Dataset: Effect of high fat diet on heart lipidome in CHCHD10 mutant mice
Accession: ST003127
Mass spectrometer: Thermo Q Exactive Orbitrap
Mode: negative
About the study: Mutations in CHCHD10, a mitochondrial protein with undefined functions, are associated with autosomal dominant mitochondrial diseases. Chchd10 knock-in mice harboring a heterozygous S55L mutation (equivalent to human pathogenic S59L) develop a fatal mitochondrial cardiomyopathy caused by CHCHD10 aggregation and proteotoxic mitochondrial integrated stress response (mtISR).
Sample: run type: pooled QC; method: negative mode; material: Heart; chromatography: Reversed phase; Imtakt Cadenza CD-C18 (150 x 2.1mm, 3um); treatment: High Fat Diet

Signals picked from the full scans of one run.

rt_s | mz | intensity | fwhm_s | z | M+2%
952 | 816.5546 | 1.0e5 | 7 | - | -
953 | 869.5553 | 5.8e5 | 10 | - | -
953 | 924.5599 | 2.7e5 | 8 | 1 | -
953 | 1569.0707 | 2.5e5 | 6 | - | -
953 | 249.9774 | 1.5e5 | 8 | - | -
953 | 1559.1006 | 1.4e5 | 6 | - | -
954 | 986.5349 | 4.2e5 | 5 | 1 | -
954 | 806.5350 | 3.1e5 | 9 | 1 | -
954 | 810.5284 | 2.4e5 | 9 | - | -
954 | 936.5358 | 1.7e5 | 8 | - | -
954 | 965.5403 | 1.1e5 | 4 | - | -
954 | 650.9482 | 1.0e5 | 5 | - | -
954 | 559.4729 | 1.7e5 | 8 | - | -
955 | 736.4925 | 5.1e5 | 9 | 1 | -
955 | 797.5343 | 4.5e5 | 8 | 1 | -
955 | 1560.1050 | 2.2e5 | 4 | - | -
955 | 309.1700 | 1.5e5 | 3 | - | -
956 | 1205.7508 | 8.9e5 | 9 | 1 | -
956 | 691.0009 | 4.1e5 | 7 | - | -
956 | 903.5346 | 3.3e5 | 9 | - | -
956 | 766.5391 | 3.1e5 | 3 | - | -
956 | 921.5576 | 2.1e5 | 4 | - | -
956 | 811.5339 | 2.4e5 | 2 | - | -
957 | 964.5395 | 2.9e5 | 8 | - | -
957 | 916.5718 | 2.6e5 | 11 | - | -
957 | 855.5760 | 4.0e5 | 13 | - | -
957 | 849.9205 | 3.8e5 | 3 | - | -
957 | 1594.0844 | 3.3e5 | 10 | - | -
958 | 902.5301 | 5.2e5 | 5 | - | -
958 | 850.8902 | 1.8e5 | 3 | - | -
958 | 1465.9676 | 6.8e5 | 192 | - | -
958 | 934.5223 | 4.7e5 | 22 | - | -
958 | 219.0142 | 4.4e5 | 9 | - | -
958 | 212.5198 | 3.7e5 | 6 | - | -
958 | 851.2148 | 5.1e5 | 15 | - | -
959 | 843.5332 | 6.9e5 | 12 | - | -
959 | 212.7681 | 3.1e5 | 7 | - | -
959 | 760.4927 | 3.0e5 | 9 | - | -
960 | 981.5221 | 3.6e5 | 17 | - | -
961 | 849.9255 | 3.6e5 | 11 | - | -
961 | 761.4943 | 1.6e5 | 9 | - | -
962 | 849.9002 | 5.1e5 | 7 | 1 | -
962 | 743.5574 | 4.0e5 | 3 | - | -
962 | 848.5384 | 1.4e5 | 5 | - | -
962 | 1547.1092 | 7.1e5 | 6 | 1 | -
962 | 980.5173 | 6.5e5 | 10 | - | -
962 | 212.8935 | 5.4e5 | 13 | - | -
962 | 852.2143 | 2.3e5 | 12 | - | -
963 | 834.5656 | 3.3e5 | 17 | - | -
963 | 1466.9698 | 2.9e5 | 10 | - | -
963 | 850.4276 | 4.8e5 | 8 | - | -
963 | 851.2002 | 4.2e5 | 9 | - | -
964 | 1546.1022 | 6.8e5 | 12 | - | -
965 | 935.5316 | 3.1e5 | 20 | - | -
966 | 847.5341 | 2.6e5 | 6 | - | -
966 | 903.5355 | 2.4e5 | 4 | - | -
967 | 814.5605 | 6.4e5 | 12 | - | -
967 | 293.1757 | 4.7e5 | 102 | - | -
967 | 998.4906 | 1.5e5 | 14 | - | -
967 | 797.5350 | 1.2e5 | 11 | - | -
967 | 313.0782 | 9.6e4 | 10 | - | -
968 | 1366.9757 | 2.9e5 | 7 | - | -
968 | 787.5105 | 2.3e5 | 18 | - | -
968 | 895.5540 | 3.1e5 | 10 | - | -
968 | 215.0094 | 3.0e5 | 17 | - | -
969 | 812.5240 | 6.3e5 | 9 | 1 | -
969 | 799.5493 | 4.0e5 | 9 | - | -
969 | 887.5573 | 3.6e5 | 16 | - | -
969 | 951.2336 | 4.9e5 | 10 | 1 | 88
969 | 1545.0707 | 4.4e5 | 8 | - | -
970 | 1165.9874 | 3.6e5 | 23 | - | -
970 | 965.5420 | 1.2e5 | 10 | - | -
971 | 886.5532 | 8.3e5 | 24 | - | -
971 | 894.5493 | 4.0e5 | 13 | - | -
971 | 936.5339 | 2.1e5 | 12 | - | -
971 | 695.4645 | 2.1e5 | 8 | - | -
971 | 1566.9626 | 1.6e5 | 9 | - | -
971 | 294.1787 | 8.6e4 | 7 | - | -
972 | 1544.0683 | 4.6e5 | 8 | - | -
972 | 859.5331 | 4.1e5 | 13 | - | -
972 | 808.5473 | 2.3e5 | 5 | - | -
972 | 801.5492 | 1.8e5 | 10 | - | -
972 | 893.5659 | 7.0e5 | 9 | - | -
972 | 866.5461 | 5.7e5 | 13 | - | -
972 | 986.5345 | 3.0e5 | 13 | - | -
972 | 964.5403 | 2.3e5 | 5 | - | -
972 | 1570.0799 | 2.0e5 | 7 | 1 | -
973 | 1576.0733 | 4.2e5 | 10 | - | -
973 | 880.5895 | 3.2e5 | 8 | - | -
973 | 806.4956 | 3.1e5 | 12 | 1 | -
973 | 1578.0790 | 2.3e5 | 9 | - | -
973 | 960.5358 | 1.7e5 | 9 | - | -
974 | 977.5374 | 4.8e5 | 10 | 1 | 27
974 | 1205.7520 | 4.3e5 | 12 | 1 | -
974 | 693.9963 | 3.8e5 | 29 | - | -
974 | 844.5490 | 3.4e5 | 12 | - | -
974 | 922.5695 | 1.8e5 | 8 | - | -
974 | 1065.9941 | 1.0e5 | 6 | - | -
975 | 920.5565 | 8.0e5 | 31 | - | -
975 | 694.4811 | 3.4e5 | 11 | 1 | -
975 | 822.5662 | 1.9e5 | 8 | - | -
975 | 908.5190 | 1.6e5 | 8 | - | -
975 | 695.9945 | 1.1e5 | 7 | - | -
975 | 838.5003 | 6.7e5 | 9 | - | -
975 | 1577.0755 | 4.2e5 | 9 | - | -
975 | 339.1993 | 2.5e5 | 21 | - | -
975 | 650.9486 | 1.1e5 | 14 | - | -
975 | 249.9776 | 1.1e5 | 16 | - | -
976 | 236.1048 | 1.5e5 | 11 | - | -
976 | 1179.7355 | 9.9e4 | 4 | - | -
977 | 921.5674 | 3.9e5 | 10 | - | -
977 | 712.4922 | 2.7e5 | 13 | - | -
977 | 721.4806 | 1.7e5 | 8 | 1 | -
977 | 221.1542 | 1.1e5 | 6 | - | -
977 | 724.4930 | 1.0e5 | 9 | - | -
977 | 271.0454 | 9.8e4 | 11 | - | -
977 | 890.5549 | 9.5e4 | 6 | - | -
977 | 839.5434 | 4.1e5 | 9 | - | -
977 | 845.5526 | 2.0e5 | 10 | - | -
977 | 987.5386 | 1.9e5 | 5 | - | -
977 | 855.4899 | 1.5e5 | 7 | - | -
977 | 928.5459 | 1.2e5 | 3 | - | -
978 | 789.5264 | 6.7e5 | 14 | - | -
978 | 804.5185 | 1.2e5 | 8 | - | -
978 | 525.4634 | 1.1e5 | 5 | - | -
978 | 1048.5049 | 1.0e5 | 5 | - | -
978 | 225.0401 | 9.3e4 | 7 | - | -
979 | 839.5035 | 4.5e5 | 8 | - | -
979 | 836.5799 | 2.4e5 | 9 | 1 | -
979 | 559.4725 | 1.9e5 | 10 | - | -
979 | 645.4497 | 1.7e5 | 10 | - | -
979 | 768.5222 | 8.8e4 | 7 | - | -
979 | 755.5469 | 8.5e4 | 13 | - | -
980 | 784.5146 | 1.3e5 | 10 | - | -
980 | 1570.1084 | 1.2e5 | 6 | - | -
980 | 818.5170 | 3.3e5 | 8 | - | -
980 | 906.6156 | 1.9e5 | 8 | - | -
980 | 762.5733 | 1.7e5 | 4 | - | -
980 | 675.5205 | 8.9e4 | 5 | - | -
981 | 767.5184 | 2.2e5 | 7 | - | -
981 | 694.9937 | 2.2e5 | 19 | - | -
981 | 1454.0954 | 2.2e5 | 6 | 1 | -
981 | 1579.1435 | 1.9e5 | 8 | 1 | -
981 | 766.5622 | 1.8e5 | 7 | - | -
981 | 779.5423 | 1.4e5 | 7 | - | -
981 | 1442.0815 | 1.1e5 | 3 | - | -
981 | 690.0045 | 1.1e5 | 5 | - | -
981 | 560.4759 | 9.2e4 | 9 | - | -
982 | 1553.1263 | 9.5e5 | 9 | 1 | 62
982 | 747.5105 | 5.2e5 | 6 | - | -
982 | 691.0005 | 3.2e5 | 29 | - | -
982 | 805.5368 | 3.1e5 | 11 | - | -
982 | 1473.0811 | 2.8e5 | 7 | 1 | 66
982 | 831.5258 | 2.5e5 | 6 | - | -
982 | 877.5267 | 2.4e5 | 10 | 1 | -
982 | 1468.1251 | 1.3e5 | 3 | - | -
982 | 883.5366 | 4.2e5 | 16 | 1 | -
982 | 832.5423 | 2.5e5 | 7 | 1 | -
982 | 893.4934 | 1.9e5 | 3 | - | -
982 | 379.2676 | 1.4e5 | 7 | - | -
983 | 1518.1203 | 2.9e5 | 6 | 1 | -
984 | 765.5581 | 7.8e5 | 8 | - | -
984 | 892.4886 | 1.8e5 | 3 | - | -
985 | 809.5182 | 8.5e5 | 9 | 1 | -
985 | 1559.0766 | 4.7e5 | 6 | - | -
985 | 691.9999 | 4.1e5 | 32 | - | -
985 | 720.4969 | 2.7e5 | 9 | - | -
985 | 1541.0591 | 1.9e5 | 5 | - | -
985 | 297.1523 | 1.5e5 | 8 | - | -
985 | 919.5076 | 1.4e5 | 8 | - | -
985 | 747.0281 | 9.9e4 | 7 | - | -
985 | 1266.9830 | 3.6e5 | 2 | - | -
985 | 325.1838 | 3.6e5 | 19 | - | -
986 | 689.5470 | 2.7e5 | 9 | - | -
986 | 1560.0802 | 4.0e5 | 7 | 1 | -
986 | 1565.9605 | 3.9e5 | 20 | - | -
986 | 936.4533 | 3.1e5 | 7 | - | -
986 | 833.8988 | 2.3e5 | 9 | - | -
987 | 979.4513 | 3.9e5 | 10 | - | -
987 | 924.4973 | 3.2e5 | 8 | - | -
988 | 747.4957 | 7.1e5 | 14 | 1 | -
988 | 860.5438 | 5.2e5 | 10 | - | -
988 | 834.6352 | 4.6e5 | 6 | - | -
988 | 918.4790 | 4.7e5 | 8 | - | -
988 | 872.4852 | 3.2e5 | 7 | 1 | -
988 | 902.5147 | 3.1e5 | 7 | 1 | -
988 | 208.8855 | 2.4e5 | 8 | - | -
988 | 208.5116 | 1.0e5 | 3 | - | -
989 | 934.4545 | 4.4e5 | 6 | 1 | -
989 | 311.1683 | 4.0e5 | 23 | - | -
989 | 231.9311 | 3.5e5 | 17 | - | -
989 | 873.5480 | 2.5e5 | 5 | - | -
989 | 932.5008 | 2.0e5 | 9 | - | -
989 | 634.8807 | 2.0e5 | 5 | - | -
989 | 778.5501 | 8.5e5 | 13 | - | -
989 | 208.6346 | 6.2e5 | 9 | - | -
989 | 1572.1633 | 2.6e5 | 6 | - | -
989 | 980.4539 | 2.3e5 | 3 | - | -
989 | 760.5216 | 1.9e5 | 12 | - | -
990 | 208.7600 | 1.5e5 | 7 | - | -
991 | 810.5665 | 2.2e5 | 9 | - | -
992 | 1529.1272 | 7.8e5 | 8 | 1 | 55
992 | 1564.1964 | 4.2e5 | 5 | - | -
992 | 781.6307 | 4.1e5 | 6 | - | -
992 | 1573.1688 | 2.9e5 | 5 | - | -
992 | 892.5704 | 2.6e5 | 6 | 1 | -
992 | 723.6185 | 2.1e5 | 4 | - | -
993 | 671.4649 | 6.5e5 | 11 | - | -
993 | 1558.1021 | 3.0e5 | 6 | 1 | -
993 | 878.5339 | 2.0e5 | 8 | - | -
993 | 956.5185 | 3.6e5 | 6 | - | -
994 | 759.5176 | 5.6e5 | 16 | - | -
994 | 1565.1987 | 4.7e5 | 6 | - | -
994 | 785.6464 | 2.8e5 | 7 | - | -
995 | 827.1940 | 4.3e5 | 7 | - | -
995 | 339.1992 | 3.8e5 | 4 | - | -
996 | 206.6428 | 9.3e5 | 7 | - | -
996 | 206.8937 | 3.7e5 | 7 | - | -
996 | 206.7681 | 1.6e5 | 6 | - | -
997 | 849.5469 | 7.4e5 | 10 | - | -
997 | 1565.9585 | 4.4e5 | 8 | - | -
997 | 213.8258 | 4.2e5 | 6 | - | -
998 | 863.5564 | 4.2e5 | 6 | - | -
1000 | 869.5677 | 6.7e5 | 13 | - | -
1000 | 221.6408 | 6.2e5 | 10 | - | -
1000 | 921.5692 | 2.7e5 | 11 | - | -
1000 | 221.5153 | 2.3e5 | 10 | - | -
1000 | 213.1468 | 1.5e5 | 9 | - | -
1001 | 792.5549 | 9.1e5 | 10 | - | -
1001 | 884.8460 | 5.9e5 | 12 | - | -
1001 | 864.5738 | 5.7e5 | 3 | - | -
1002 | 985.4753 | 4.7e5 | 6 | - | -
1002 | 886.2373 | 6.3e5 | 12 | - | -
1002 | 221.2670 | 2.0e5 | 5 | - | -
1003 | 732.4965 | 7.0e5 | 7 | - | -
1003 | 1193.7523 | 5.2e5 | 9 | - | -
1004 | 842.5470 | 9.4e5 | 13 | - | -
1004 | 920.5647 | 9.3e5 | 13 | - | -
1004 | 793.5571 | 7.5e5 | 10 | - | -
1004 | 778.5515 | 5.8e5 | 3 | - | -
1004 | 215.0094 | 4.8e5 | 5 | - | -
1004 | 1225.7770 | 2.6e5 | 7 | - | -
1004 | 887.2485 | 2.4e5 | 7 | - | -
1007 | 822.5369 | 4.7e5 | 6 | - | -
1007 | 231.9311 | 4.1e5 | 10 | - | -
1007 | 339.1991 | 3.7e5 | 8 | - | -
1009 | 761.9511 | 3.9e5 | 10 | - | -
1009 | 205.1477 | 3.0e5 | 7 | - | -
1010 | 1565.9576 | 5.7e5 | 6 | - | -
1011 | 874.5598 | 7.1e5 | 8 | 1 | -
1011 | 585.3283 | 3.2e5 | 12 | - | -
1014 | 908.5650 | 3.9e5 | 6 | - | -
1015 | 1584.1206 | 4.8e5 | 9 | 1 | -
1017 | 774.5438 | 8.5e5 | 4 | 1 | -
1017 | 1537.0497 | 7.6e5 | 9 | 1 | -
1017 | 902.5516 | 6.3e5 | 4 | - | -
1017 | 760.5145 | 5.8e5 | 10 | - | -
1017 | 803.1591 | 3.5e5 | 10 | - | -
1017 | 854.5356 | 1.9e5 | 12 | - | -
1018 | 772.5288 | 8.9e5 | 9 | - | -
1018 | 758.5126 | 8.4e5 | 10 | - | -
1018 | 200.6423 | 8.4e5 | 11 | - | -
1018 | 200.8934 | 3.1e5 | 9 | - | -
1018 | 723.5046 | 1.8e5 | 7 | - | -
1021 | 747.5729 | 7.7e5 | 11 | - | -
1021 | 699.4956 | 4.2e5 | 5 | - | -
1022 | 744.5447 | 5.5e5 | 5 | - | -
1022 | 820.5485 | 8.1e5 | 29 | - | -
1023 | 720.4972 | 6.9e5 | 14 | - | -
1023 | 1559.0513 | 4.4e5 | 5 | - | -
1023 | 816.5088 | 3.7e5 | 12 | - | -
1023 | 782.6376 | 3.5e5 | 6 | - | -
1024 | 929.5367 | 3.3e5 | 13 | - | -
1024 | 203.8555 | 1.3e5 | 10 | - | -
1025 | 1165.9864 | 3.4e5 | 5 | - | -
1026 | 845.5665 | 8.8e5 | 13 | 1 | -
1026 | 904.6072 | 4.0e5 | 8 | 1 | -
1026 | 847.4417 | 3.6e5 | 14 | - | -
1026 | 1534.1018 | 3.5e5 | 7 | - | -
1027 | 1595.1114 | 8.4e5 | 11 | 1 | -
1027 | 207.1465 | 3.9e5 | 9 | - | -
1027 | 207.3974 | 1.3e5 | 10 | - | -
1027 | 815.5049 | 7.4e5 | 14 | - | -
1027 | 1565.9591 | 4.4e5 | 36 | - | -
1027 | 821.5494 | 3.4e5 | 8 | - | -
1027 | 958.5328 | 2.3e5 | 8 | - | -
1027 | 890.5923 | 1.9e5 | 8 | - | -
1028 | 866.5835 | 6.9e5 | 10 | - | -
1028 | 878.5535 | 4.5e5 | 14 | - | -
1028 | 822.5652 | 2.6e5 | 8 | - | -
1028 | 839.5549 | 4.0e5 | 9 | - | -
1030 | 233.1544 | 1.8e5 | 10 | - | -
1030 | 883.5329 | 1.8e5 | 24 | - | -
1031 | 830.4994 | 2.9e5 | 14 | - | -
1031 | 561.4889 | 9.0e4 | 9 | - | -
1032 | 953.5361 | 3.2e5 | 10 | 1 | -
1032 | 858.5239 | 2.3e5 | 9 | - | -
1032 | 689.5581 | 1.4e5 | 10 | - | -
1034 | 840.5766 | 6.6e5 | 12 | 1 | -
1035 | 722.5127 | 8.4e5 | 10 | 1 | -
1035 | 904.5691 | 7.2e5 | 10 | 1 | -
1035 | 231.9313 | 3.1e5 | 13 | - | -
1037 | 1497.0692 | 4.8e5 | 9 | 1 | -
1037 | 688.4920 | 4.0e5 | 12 | 1 | -
1037 | 808.5505 | 1.8e5 | 8 | - | -
1037 | 801.5032 | 1.8e5 | 8 | - | -
1037 | 838.4325 | 1.4e5 | 9 | - | -
1038 | 1478.0214 | 7.3e5 | 8 | 1 | 45
1038 | 1528.0364 | 3.6e5 | 13 | 1 | -
1038 | 823.5490 | 3.5e5 | 11 | - | -
1038 | 215.0094 | 3.5e5 | 33 | - | -
1038 | 708.4974 | 3.1e5 | 8 | 1 | -
1038 | 894.5459 | 1.8e5 | 12 | - | -
1040 | 1581.1075 | 3.8e5 | 9 | 1 | 65
1040 | 1366.9768 | 3.0e5 | 28 | - | -
1040 | 868.4644 | 1.8e5 | 4 | - | -
1041 | 1556.1026 | 8.7e5 | 21 | 1 | 49
1041 | 1522.0836 | 8.6e5 | 15 | 1 | -
1041 | 869.5660 | 6.5e5 | 12 | 1 | -
1041 | 793.5512 | 5.4e5 | 18 | - | -
1041 | 1513.0474 | 4.6e5 | 10 | 1 | -
1041 | 744.5630 | 4.5e5 | 9 | 1 | -
1041 | 1553.0533 | 2.9e5 | 9 | 1 | -
1041 | 1466.9701 | 2.6e5 | 29 | - | -
1041 | 213.1469 | 1.5e5 | 9 | - | -
1043 | 842.5487 | 7.9e5 | 13 | 1 | 52
1043 | 776.5217 | 5.6e5 | 9 | 1 | -
1043 | 763.9727 | 2.3e5 | 9 | - | -
1043 | 787.5698 | 1.2e5 | 13 | - | -
1044 | 561.5225 | 3.0e5 | 12 | - | -
1044 | 734.5120 | 2.6e5 | 13 | - | -
1045 | 1517.1270 | 4.9e5 | 7 | 1 | -
1045 | 1539.0618 | 4.6e5 | 13 | 1 | 66
1045 | 793.6074 | 3.3e5 | 12 | - | -
1045 | 827.5199 | 3.0e5 | 9 | - | -
1047 | 796.5974 | 7.5e5 | 10 | - | -
1047 | 799.5502 | 6.7e5 | 13 | - | -
1047 | 894.4817 | 3.3e5 | 15 | 1 | -
1047 | 848.4850 | 3.0e5 | 13 | - | -
1047 | 1559.1083 | 9.1e4 | 16 | - | -
1048 | 848.5442 | 8.0e5 | 15 | - | -
1048 | 554.4787 | 4.4e5 | 10 | 1 | -
1048 | 1576.1271 | 4.1e5 | 9 | 1 | -
1048 | 807.5173 | 2.6e5 | 9 | - | -
1048 | 303.2327 | 1.7e5 | 21 | - | -
1050 | 955.5524 | 6.2e5 | 11 | 1 | -
1050 | 751.5479 | 4.7e5 | 9 | - | -
1050 | 887.4751 | 3.5e5 | 8 | - | -
1050 | 887.4923 | 2.5e5 | 8 | - | -
1050 | 794.5649 | 2.2e5 | 16 | - | -
1050 | 1595.1394 | 1.9e5 | 11 | - | -
1051 | 878.5533 | 6.6e5 | 10 | 1 | 13
1051 | 750.5430 | 4.8e5 | 10 | - | -
1053 | 800.5351 | 5.5e5 | 7 | - | -
1053 | 848.5801 | 4.3e5 | 9 | - | -
1053 | 231.9313 | 3.6e5 | 16 | - | -
1053 | 297.1526 | 1.3e5 | 26 | - | -
1054 | 849.5640 | 7.2e5 | 25 | - | -
1054 | 904.5692 | 6.5e5 | 10 | 1 | -
1054 | 1025.2526 | 4.7e5 | 8 | 1 | 78
1054 | 945.5101 | 3.0e5 | 9 | 2 | -
1054 | 857.5124 | 2.2e5 | 6 | - | -
1054 | 874.4614 | 1.3e5 | 6 | - | -
1056 | 782.4952 | 7.4e5 | 7 | 1 | -
1056 | 761.5321 | 3.1e5 | 6 | - | -
1056 | 801.5675 | 2.8e5 | 10 | - | -
1056 | 236.1049 | 1.3e5 | 10 | - | -
1057 | 1542.0924 | 3.1e5 | 9 | - | -
1057 | 831.4844 | 1.9e5 | 9 | - | -
1057 | 1260.8004 | 1.6e5 | 9 | - | -
1057 | 690.0036 | 1.5e5 | 10 | - | -
1059 | 1538.0976 | 7.4e5 | 7 | 1 | -
1059 | 1504.0727 | 4.1e5 | 9 | 1 | 65
1059 | 858.5248 | 3.5e5 | 15 | - | -
1059 | 1536.0425 | 3.2e5 | 14 | 1 | -
1059 | 1555.0900 | 2.7e5 | 9 | - | -
1060 | 747.5719 | 7.9e5 | 14 | - | -
1060 | 1516.0109 | 5.5e5 | 8 | 1 | 49
1060 | 339.1993 | 3.1e5 | 46 | - | -
1060 | 787.5955 | 2.9e5 | 11 | - | -
1060 | 327.2323 | 2.4e5 | 15 | - | -
1062 | 597.4842 | 8.0e5 | 12 | 1 | -
1062 | 745.9711 | 7.0e5 | 9 | 1 | -
1062 | 747.0392 | 5.6e5 | 9 | 1 | -
1062 | 876.4730 | 4.9e5 | 12 | - | -
1062 | 933.4467 | 3.7e5 | 12 | - | -
1062 | 844.4869 | 3.6e5 | 9 | - | -
1062 | 933.5994 | 3.3e5 | 12 | - | -
1062 | 1249.7803 | 2.7e5 | 7 | - | -
1062 | 232.3695 | 1.5e5 | 9 | - | -
1062 | 232.3643 | 1.3e5 | 11 | - | -
1062 | 473.2820 | 1.1e5 | 30 | - | -
1063 | 846.4368 | 8.4e5 | 12 | 1 | -
1063 | 1233.7821 | 6.9e5 | 12 | 1 | -
1063 | 325.1838 | 5.3e5 | 12 | - | -
1063 | 311.1682 | 4.6e5 | 24 | - | -
1063 | 1560.0654 | 4.2e5 | 5 | 1 | -
1063 | 830.4764 | 4.2e5 | 12 | - | -
1065 | 808.5109 | 6.5e5 | 11 | - | -
1065 | 293.1755 | 5.6e5 | 26 | - | -
